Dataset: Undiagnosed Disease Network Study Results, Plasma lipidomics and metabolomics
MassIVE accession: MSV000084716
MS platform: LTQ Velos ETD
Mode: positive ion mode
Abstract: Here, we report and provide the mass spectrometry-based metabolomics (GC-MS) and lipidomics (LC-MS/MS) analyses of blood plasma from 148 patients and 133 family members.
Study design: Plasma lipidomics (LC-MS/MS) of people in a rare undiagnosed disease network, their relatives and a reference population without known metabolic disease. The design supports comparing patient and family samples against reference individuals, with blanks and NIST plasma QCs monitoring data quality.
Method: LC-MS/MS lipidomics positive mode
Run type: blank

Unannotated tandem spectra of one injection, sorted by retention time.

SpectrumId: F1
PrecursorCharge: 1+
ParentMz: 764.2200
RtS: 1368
mz: [102.0258,149.0446,151.0424,166.8812,223.0799,227.0325,283.0489,299.0607,300.0665,301.0580,303.0571,343.0150,345.0115,358.0640,361.0271,362.0286,363.0280,488.9356,703.5419,745.5447,746.4222]
h: [50,83,65,48,59,45,71,58,44,82,66,62,69,42,63,54,49,43,81,71,100]

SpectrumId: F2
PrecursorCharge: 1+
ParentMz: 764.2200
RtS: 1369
mz: [281.0409,282.0616,283.0294,284.0443,285.0434,301.0076,302.0227,345.0348,357.0899,431.0925,432.1122,433.1136,434.1080,435.0919,504.2946,505.1868,506.1462,507.1477,508.1280,509.1053,746.4638,747.2891]
h: [30,36,85,47,37,20,12,11,11,35,39,55,25,13,11,37,63,100,58,50,27,17]

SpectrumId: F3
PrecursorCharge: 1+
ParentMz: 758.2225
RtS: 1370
mz: [147.0658,149.0451,167.0556,207.0327,221.0848,223.0639,225.0433,239.0953,266.9993,281.0515,285.0102,299.0622,326.9663,341.0183,344.9771,355.0706,359.0290,400.9852,415.0374,429.0889,475.0038,503.1082]
h: [15,66,10,9,50,3,34,18,6,100,13,87,11,72,19,52,66,5,65,20,8,4]

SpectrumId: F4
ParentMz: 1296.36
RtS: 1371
mz: [355.1565,429.4855,719.4745,839.5689,881.4700,946.7113,1030.6384,1054.1228,1166.1233,1181.0492,1194.2657,1198.0510,1199.6753,1208.1257,1237.0619,1254.3763,1258.4874,1259.2260,1260.3696,1261.3073,1277.8491,1278.7710]
h: [10,18,9,10,15,11,14,9,9,12,12,9,9,9,12,14,13,11,34,100,36,52]

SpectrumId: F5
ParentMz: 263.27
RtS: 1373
mz: [104.9923,132.1385,146.1543,245.1550,245.2272]
h: [6,100,2,2,2]

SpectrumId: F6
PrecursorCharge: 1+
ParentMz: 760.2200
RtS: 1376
mz: [149.0452,184.0738,221.0848,225.0434,239.0949,281.0516,282.0515,283.0491,299.0624,300.0624,301.0591,341.0184,342.0190,343.0165,355.0702,357.0676,359.0293,360.0303,361.0267,415.0374,416.0377,417.0358]
h: [100,21,55,43,25,97,37,41,87,27,42,58,33,39,33,31,52,28,37,37,31,57]

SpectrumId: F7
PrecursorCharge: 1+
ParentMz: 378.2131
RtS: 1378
mz: [97.0650,99.0442,99.9092,109.0649,115.0749,142.0988,166.0354,172.8743,210.0252,214.7595,360.1832,360.2832]
h: [88,100,30,45,50,40,29,29,34,37,46,48]

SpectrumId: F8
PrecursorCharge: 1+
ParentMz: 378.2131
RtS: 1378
mz: [97.0674,99.0830,113.1094,115.1286,123.1347,141.1552,142.0414,155.1500,157.0466,195.1968,248.1512,290.2721,292.9776,318.2441,319.2386,320.2759,332.2234,342.2085,343.2385,359.3310,360.2595,361.1877]
h: [15,25,16,15,13,10,9,8,23,11,15,11,11,30,15,10,9,14,19,17,100,100]

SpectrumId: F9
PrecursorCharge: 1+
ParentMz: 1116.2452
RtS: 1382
mz: [884.2040,891.4897,905.3024,916.2167,978.8638,985.8214,993.1476,998.2086,1009.0804,1028.1562,1031.3419,1055.6656,1056.5609,1058.4500,1067.3462,1073.0173,1080.2579,1081.2456,1083.3562,1089.2025,1098.2058,1099.0964]
h: [13,23,21,17,32,16,100,15,40,19,28,22,27,24,80,16,26,76,51,13,95,84]

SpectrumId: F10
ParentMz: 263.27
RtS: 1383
mz: [104.9925,132.1386,146.1541,245.1168,245.1536,245.2273]
h: [5,100,2,1,2,1]

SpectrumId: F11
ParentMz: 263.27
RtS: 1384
mz: [132.1121,203.0896,217.2327,221.1748,245.1456]
h: [100,1,1,1,10]

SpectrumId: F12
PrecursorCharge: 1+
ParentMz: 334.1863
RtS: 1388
mz: [99.0471,101.0815,109.0960,111.1431,112.9950,115.1154,149.0771,156.9891,167.0989,169.2006,171.0941,202.2096,215.1362,259.1959,271.1531,274.0930,275.9965,292.2128,298.2380,299.2039,316.1835,317.2125]
h: [18,20,8,10,15,12,17,10,11,17,17,11,45,8,8,12,15,8,9,24,99,100]

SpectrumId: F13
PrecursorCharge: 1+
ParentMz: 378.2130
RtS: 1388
mz: [97.0649,99.0437,101.0598,123.0806,360.1712,360.2943]
h: [64,100,43,49,51,60]

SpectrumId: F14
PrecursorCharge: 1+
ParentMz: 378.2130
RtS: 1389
mz: [97.1364,99.0239,101.1243,113.1049,115.0853,123.1469,141.1490,157.1019,195.1755,248.1918,315.3423,318.2846,319.3404,320.2766,332.4122,334.2168,336.1744,342.3348,343.2607,350.1291,360.3564,361.2937]
h: [15,22,9,21,20,11,10,23,15,9,8,23,7,10,7,9,7,13,14,8,100,59]

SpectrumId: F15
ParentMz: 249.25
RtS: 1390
mz: [118.1280,123.1264,132.1324,161.1874,187.1957,189.0799,191.1007,193.1615,203.1259,205.1995,207.1257,213.1593,221.1229,231.1354,232.1267]
h: [29,2,100,1,2,3,2,1,3,1,3,2,4,16,1]

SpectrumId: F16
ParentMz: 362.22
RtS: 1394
mz: [97.1353,99.0979,100.9682,113.1313,123.1371,127.0205,141.1856,157.1041,231.2679,243.1778,248.2396,259.1529,260.2752,280.7282,299.1784,302.2495,303.2526,316.3540,318.1802,327.2169,344.3009,345.2013]
h: [10,13,5,8,12,5,5,14,5,19,5,7,7,6,5,22,6,5,6,15,76,100]

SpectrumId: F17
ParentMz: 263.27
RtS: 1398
mz: [104.9923,132.1385,146.1540,245.1166,245.1541,245.2273]
h: [5,100,2,1,2,1]

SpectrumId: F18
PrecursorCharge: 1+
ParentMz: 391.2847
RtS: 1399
mz: [71.0587,97.0699,99.0650,113.0918,149.0223,150.0253,157.1266,167.0253,168.0068,195.1324,261.1236,262.1177,279.1283,280.1739,332.3261,348.3078,356.2867,357.1946,373.3663,374.2850,375.1915,384.1945]
h: [17,4,5,32,100,43,5,20,9,5,12,17,43,84,7,4,4,11,10,31,32,4]

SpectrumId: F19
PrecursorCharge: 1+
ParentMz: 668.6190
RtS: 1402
mz: [283.2639,284.2672,311.2951,312.2985,668.6204]
h: [99,6,100,7,29]

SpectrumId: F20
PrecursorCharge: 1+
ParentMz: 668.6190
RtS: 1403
mz: [283.3178,311.2970,312.0352,358.3679,386.4034,650.6799]
h: [89,100,3,2,2,1]

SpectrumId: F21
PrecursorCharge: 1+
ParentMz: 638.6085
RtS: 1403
mz: [283.2639,284.2674,311.2952,312.2986,638.6098]
h: [100,7,100,8,44]

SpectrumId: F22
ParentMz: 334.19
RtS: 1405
mz: [99.0276,101.0845,109.0905,111.1343,113.0523,115.1184,123.0853,137.1123,149.1746,157.0451,169.1479,171.1765,215.1854,271.2768,274.1980,276.2576,290.3213,292.2844,298.1273,299.2642,316.2676,317.2016]
h: [16,20,9,8,16,13,8,7,9,9,14,12,44,7,16,13,7,8,6,11,100,72]

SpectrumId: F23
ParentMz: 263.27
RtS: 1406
mz: [104.9925,132.1386,146.1542,245.1165,245.1548,245.1898,245.2281]
h: [5,100,3,1,1,1,2]

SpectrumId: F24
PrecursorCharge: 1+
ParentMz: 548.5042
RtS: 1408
mz: [305.1647,311.2589,361.2151,362.2715,375.2220,418.3135,419.4261,464.4690,471.3492,473.9028,475.3748,488.3245,489.3262,490.2477,504.2968,512.4928,513.3145,529.7368,530.6270,531.4253,532.2004,539.8730]
h: [1,1,2,1,1,1,4,1,1,3,100,3,1,1,1,2,4,4,17,32,2,7]

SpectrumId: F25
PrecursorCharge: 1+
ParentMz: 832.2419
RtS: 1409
mz: [147.0662,149.0454,167.0560,207.0330,221.0853,225.0438,239.0957,267.0000,281.0520,285.0105,295.1042,299.0627,326.9668,341.0191,344.9777,355.0713,359.0295,400.9862,415.0381,418.9968,429.0902,489.0564]
h: [7,30,4,4,46,17,16,8,43,22,2,36,5,24,9,100,20,12,24,4,6,2]

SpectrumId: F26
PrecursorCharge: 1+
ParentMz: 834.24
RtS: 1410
mz: [149.0452,221.0848,222.0852,223.0812,225.0435,239.0953,281.0516,282.0521,283.0488,285.0101,299.0623,300.0627,301.0597,341.0182,355.0708,356.0713,357.0684,359.0295,361.0273,415.0374,416.0378,417.0358]
h: [53,66,15,15,24,24,57,19,19,28,44,17,19,24,100,53,69,21,14,18,14,21]

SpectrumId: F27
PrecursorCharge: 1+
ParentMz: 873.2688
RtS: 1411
mz: [309.3243,385.3226,536.0875,575.4562,599.5774,601.6035,615.4116,629.7921,715.2642,743.4940,771.1630,785.5471,812.7517,813.3693,814.0252,815.2225,836.8743,837.6937,838.6836,854.9527,855.7221,856.6710]
h: [18,9,9,11,14,9,9,9,14,18,12,8,10,27,18,11,13,9,12,64,100,29]

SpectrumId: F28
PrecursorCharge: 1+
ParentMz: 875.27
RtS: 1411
mz: [309.2023,311.1977,399.1358,575.5593,577.4703,601.5690,603.5397,643.1613,687.3915,745.5070,790.3123,814.5612,815.5516,817.1458,829.6997,831.4991,839.3805,840.3622,845.7465,847.9703,856.9262,857.7401]
h: [24,24,16,68,35,42,28,18,20,21,30,73,65,39,30,28,27,26,20,28,100,90]

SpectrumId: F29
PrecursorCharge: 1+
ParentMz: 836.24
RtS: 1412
mz: [149.0451,221.0849,222.0853,223.0812,225.0431,239.0950,281.0516,282.0521,283.0490,285.0098,287.0073,299.0626,300.0628,301.0594,343.0154,355.0706,356.0714,357.0687,358.0685,359.0645,361.0275,417.0365]
h: [50,50,18,29,19,17,34,25,39,19,15,27,17,30,21,53,46,100,36,24,20,23]

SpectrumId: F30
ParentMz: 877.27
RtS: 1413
mz: [310.8529,576.6357,577.6523,601.4539,603.6281,605.7439,689.6859,691.5613,705.4335,743.9800,746.5892,815.4356,816.8461,817.6766,818.8071,819.6353,833.5276,841.7793,849.9554,858.7349,859.8650,860.8087]
h: [8,10,29,10,14,11,10,14,8,8,9,11,21,24,15,14,9,20,13,30,100,14]

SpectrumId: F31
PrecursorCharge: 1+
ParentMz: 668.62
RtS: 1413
mz: [283.2639,284.2676,311.2952,312.2985,668.6206]
h: [98,1,100,3,19]

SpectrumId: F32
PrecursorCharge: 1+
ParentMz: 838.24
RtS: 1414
mz: [149.0453,151.0420,221.0851,222.0852,223.0816,225.0438,281.0515,282.0522,283.0489,284.0496,287.0072,299.0627,300.0632,301.0596,302.0598,343.0163,355.0708,356.0721,357.0689,358.0688,359.0662,361.0285]
h: [56,41,49,27,53,24,30,26,56,27,35,23,23,49,23,27,30,35,100,78,72,26]

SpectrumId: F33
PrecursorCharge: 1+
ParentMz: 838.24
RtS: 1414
mz: [281.0846,282.0341,283.0592,284.0559,285.0397,355.0930,356.0772,357.0884,358.1018,359.0833,360.0766,361.0701,431.1206,432.1232,433.0908,505.1489,506.1706,507.1492,508.1534,509.1459,820.7154,821.3399]
h: [10,10,23,11,11,30,42,100,74,74,26,12,10,11,13,11,14,20,10,9,13,15]

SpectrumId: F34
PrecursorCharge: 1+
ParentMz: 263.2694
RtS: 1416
mz: [104.9923,109.1012,132.1385,146.1543,245.1535,245.2277]
h: [4,1,100,2,2,1]

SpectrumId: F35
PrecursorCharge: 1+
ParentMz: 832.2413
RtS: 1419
mz: [147.0660,149.0451,167.0559,207.0333,221.0849,225.0434,239.0954,266.9998,281.0515,285.0101,295.1033,299.0624,326.9662,341.0185,344.9772,355.0708,359.0292,400.9854,415.0375,418.9967,429.0887,475.0050]
h: [7,30,4,3,45,19,16,9,45,23,2,36,5,22,7,100,20,11,25,4,5,2]

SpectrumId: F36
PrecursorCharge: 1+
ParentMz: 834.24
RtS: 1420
mz: [147.0655,149.0454,221.0849,222.0847,223.0814,225.0435,239.0957,266.9991,281.0517,282.0525,283.0492,285.0095,299.0617,301.0608,341.0182,355.0710,356.0701,357.0683,359.0295,402.9838,415.0374,417.0352]
h: [13,45,70,17,13,25,28,14,42,18,24,23,43,13,27,100,55,76,18,14,18,18]

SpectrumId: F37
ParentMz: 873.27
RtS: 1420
mz: [525.4664,545.4794,553.3634,599.7000,601.5322,639.6334,645.5991,741.6122,743.7086,773.7314,788.6005,797.6762,813.0430,813.7846,815.8914,825.8873,830.7043,837.8196,839.0278,855.1592,855.8168,856.6655]
h: [11,9,8,10,18,10,14,12,9,12,8,14,36,41,14,10,10,23,10,72,100,51]

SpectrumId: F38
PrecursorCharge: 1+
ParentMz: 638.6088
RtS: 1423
mz: [283.2522,311.2888,312.0127,328.3331,353.4276,354.3797,356.3590,578.5421,620.0684,620.7114,621.6315]
h: [89,100,3,5,1,1,4,1,3,8,2]

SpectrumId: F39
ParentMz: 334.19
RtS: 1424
mz: [96.9530,99.1304,101.0226,109.0931,111.1121,113.0928,115.0931,123.1180,149.1229,157.0205,167.1149,169.1634,171.1946,215.1880,241.2481,274.2537,276.1328,292.2379,298.1742,299.2751,316.1631,317.1376]
h: [21,11,24,12,9,15,19,9,12,20,11,12,14,84,10,25,19,16,13,33,100,93]

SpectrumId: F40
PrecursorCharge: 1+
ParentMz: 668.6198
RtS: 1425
mz: [283.2638,284.2672,311.2950,312.2984,668.6196]
h: [100,9,100,11,27]

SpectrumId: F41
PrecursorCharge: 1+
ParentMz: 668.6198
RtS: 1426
mz: [283.2553,283.8600,311.3136,312.2964,358.3385,386.3881,650.6052,651.4998]
h: [84,3,100,4,2,2,6,1]

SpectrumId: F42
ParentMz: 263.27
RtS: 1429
mz: [104.9923,109.1012,121.1010,132.1385,146.1541,219.0914,245.1547,245.2281]
h: [4,1,1,100,2,1,1,1]

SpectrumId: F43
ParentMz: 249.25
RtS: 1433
mz: [113.0758,132.1472,161.1787,175.1146,191.1565,203.1674,204.9134,207.1373,213.1154,221.2095,231.1670,232.1232]
h: [1,100,2,2,2,4,1,3,1,2,19,1]

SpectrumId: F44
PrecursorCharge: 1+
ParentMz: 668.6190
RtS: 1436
mz: [283.2519,311.3071,312.3538,358.3397,386.3946,608.3254,632.6799,650.7114,651.6351]
h: [83,100,2,2,2,1,1,19,1]

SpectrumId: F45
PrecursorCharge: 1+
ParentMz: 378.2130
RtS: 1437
mz: [95.0852,97.0649,99.0439,101.0597,109.1017,120.9320,123.0800,127.0757,169.1689,210.0029,221.1331,360.1093,360.2811]
h: [83,76,96,47,64,47,55,47,42,50,48,100,82]

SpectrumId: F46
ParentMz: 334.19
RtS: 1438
mz: [97.0647,99.0440,101.0596,104.9922,113.0169,115.0755,123.0802,127.0751,148.1587,157.0862,167.9953,215.1281,241.2718,254.2053,277.8943,284.9884,315.0021,316.1908,316.2300,334.1894]
h: [16,19,10,39,6,14,7,5,5,11,5,100,10,6,6,5,5,10,5,93]

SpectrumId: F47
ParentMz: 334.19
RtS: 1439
mz: [97.0779,99.0836,101.1362,113.0952,115.1122,123.1497,157.0378,167.2045,169.1393,171.2157,215.1067,257.1949,270.9273,274.2579,276.2389,290.2338,292.2004,298.2627,299.1742,306.1818,316.2154,317.1301]
h: [14,16,19,12,15,12,17,9,12,14,70,9,14,25,12,10,9,8,18,8,97,100]

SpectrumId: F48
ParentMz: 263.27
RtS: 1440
mz: [104.9924,132.1386,146.1544,245.1177,245.1545,245.1906,245.2272]
h: [5,100,2,1,1,1,1]

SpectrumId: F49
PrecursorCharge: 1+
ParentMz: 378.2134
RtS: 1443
mz: [97.0646,99.0436,109.1015,113.0606,119.0933,123.0804,141.0905,153.8083,214.0108,360.1107,360.2409]
h: [50,100,48,43,29,50,45,31,31,39,35]

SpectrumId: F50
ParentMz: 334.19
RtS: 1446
mz: [99.1000,105.0274,109.0785,113.1354,123.0987,131.0933,149.0594,155.1482,157.0586,169.1142,171.1642,204.1434,215.0881,274.2076,275.2390,276.2692,288.3466,290.2939,292.1503,299.1646,316.2701,317.1667]
h: [14,11,15,22,11,17,10,11,17,18,13,11,59,25,10,13,11,11,11,18,100,84]

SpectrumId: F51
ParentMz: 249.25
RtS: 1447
mz: [118.1208,123.1087,132.1549,137.1816,161.1636,175.1884,176.1775,189.1483,191.0708,193.2295,203.1978,205.2010,207.1175,213.2015,221.1931,231.1246,232.1693]
h: [29,1,100,1,2,1,1,2,2,1,3,1,2,1,2,16,1]

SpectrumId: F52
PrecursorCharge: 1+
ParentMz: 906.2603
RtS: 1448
mz: [147.0660,149.0452,167.0556,207.0329,221.0849,225.0435,239.0954,266.9997,281.0516,285.0100,295.1033,299.0624,326.9668,341.0185,344.9772,355.0708,359.0291,400.9858,415.0375,418.9963,429.0894,475.0036]
h: [10,44,6,10,68,41,27,11,46,28,5,38,5,71,8,100,68,19,20,7,30,5]

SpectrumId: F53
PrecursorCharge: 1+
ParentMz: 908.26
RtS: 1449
mz: [149.0451,221.0846,222.0846,223.0805,225.0433,239.0952,281.0513,282.0522,285.0098,299.0619,341.0180,342.0185,343.0164,355.0705,356.0715,357.0682,359.0290,360.0296,361.0273,400.9854,429.0888,431.0869]
h: [74,95,21,16,61,32,57,22,39,51,73,32,40,100,49,56,68,28,31,16,22,22]

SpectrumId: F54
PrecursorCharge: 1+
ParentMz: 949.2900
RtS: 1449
mz: [473.4111,543.3920,549.5175,587.5615,641.7706,657.6005,687.4075,689.6821,797.5286,819.5579,825.5347,840.0029,863.8624,876.6913,888.7034,890.8307,891.7269,910.7948,913.6212,930.1407,931.1744,932.0283]
h: [29,19,22,17,32,31,19,18,31,18,18,20,22,23,29,27,34,52,26,30,100,42]

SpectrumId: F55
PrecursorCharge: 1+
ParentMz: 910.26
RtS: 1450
mz: [149.0452,221.0847,222.0856,223.0817,225.0434,239.0951,281.0515,282.0521,283.0484,299.0627,301.0596,341.0176,342.0187,343.0162,355.0713,356.0714,357.0683,358.0680,359.0323,360.0298,361.0268,431.0878]
h: [72,95,37,42,49,28,49,31,42,41,31,41,42,76,79,60,100,32,42,42,68,31]

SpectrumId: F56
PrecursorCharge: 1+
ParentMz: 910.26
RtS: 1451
mz: [266.9374,269.0776,281.0851,283.1529,285.0563,341.1154,342.0577,343.0642,344.1148,355.0620,356.1157,357.0702,358.0864,359.0820,360.9933,429.0740,430.0989,431.1081,432.0675,433.0947,505.2033,893.0339]
h: [4,6,6,8,4,10,9,16,5,36,27,45,16,14,4,45,47,100,51,35,6,18]

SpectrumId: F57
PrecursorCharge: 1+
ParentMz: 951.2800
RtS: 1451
mz: [311.3438,391.4345,462.4739,503.5253,577.5884,649.4911,653.6647,677.8389,763.5307,765.6069,779.7383,863.9242,887.9781,891.8116,893.3389,906.2739,910.8417,915.1811,924.8159,932.7784,933.8705,934.8065]
h: [23,12,20,18,13,12,13,47,13,17,13,34,17,28,26,18,22,26,15,85,100,38]

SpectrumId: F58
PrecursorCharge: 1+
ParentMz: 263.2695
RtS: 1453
mz: [104.9923,132.1385,146.1541,245.1535,245.1900,245.2271]
h: [3,100,2,2,1,1]

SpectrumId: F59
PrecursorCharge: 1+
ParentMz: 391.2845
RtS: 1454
mz: [97.0688,113.0895,114.1053,149.0540,150.0272,157.0764,166.9987,168.0615,195.2241,260.9640,262.0598,279.1487,280.1938,329.1746,332.1255,348.3159,356.3958,357.1823,373.4175,374.3273,375.2257,384.2810]
h: [5,32,17,100,48,4,19,10,4,10,20,43,86,6,8,4,4,8,12,33,33,6]

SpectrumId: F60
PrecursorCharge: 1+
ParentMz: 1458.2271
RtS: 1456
mz: [1160.1289,1174.1959,1233.0767,1234.1910,1247.2039,1248.1675,1261.4823,1262.2131,1321.1724,1322.1584,1335.4277,1336.2269,1351.3496,1352.1565,1408.8833,1410.1771,1424.1925,1425.5990,1426.3151,1440.3820,1441.1865,1442.1263]
h: [6,4,5,15,8,26,3,10,14,71,27,100,12,29,6,85,21,14,19,3,6,19]

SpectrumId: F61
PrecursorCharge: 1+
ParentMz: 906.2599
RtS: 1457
mz: [147.0656,149.0451,167.0558,207.0325,221.0848,225.0434,239.0954,266.9994,281.0515,285.0099,295.1034,299.0622,326.9655,341.0184,344.9769,355.0706,359.0291,400.9854,415.0374,418.9941,429.0891,475.0023]
h: [8,45,7,10,62,39,23,12,46,26,5,39,6,72,8,100,60,19,21,5,30,5]

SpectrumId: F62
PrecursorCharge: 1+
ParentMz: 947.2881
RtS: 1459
mz: [183.0457,233.7413,309.2769,311.2949,356.2536,426.3706,688.3776,766.6962]
h: [61,58,92,100,62,69,59,57]

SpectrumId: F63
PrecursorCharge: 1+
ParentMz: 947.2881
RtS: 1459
mz: [649.6831,662.8198,675.7867,689.4952,701.4301,703.5217,787.6071,804.5247,817.6144,862.4765,886.7072,887.7504,889.0845,889.9499,902.1353,902.8558,911.1593,911.9518,919.9892,928.8673,929.7971,930.7721]
h: [9,15,13,10,12,9,14,11,9,18,27,35,27,12,11,10,22,15,10,100,80,23]
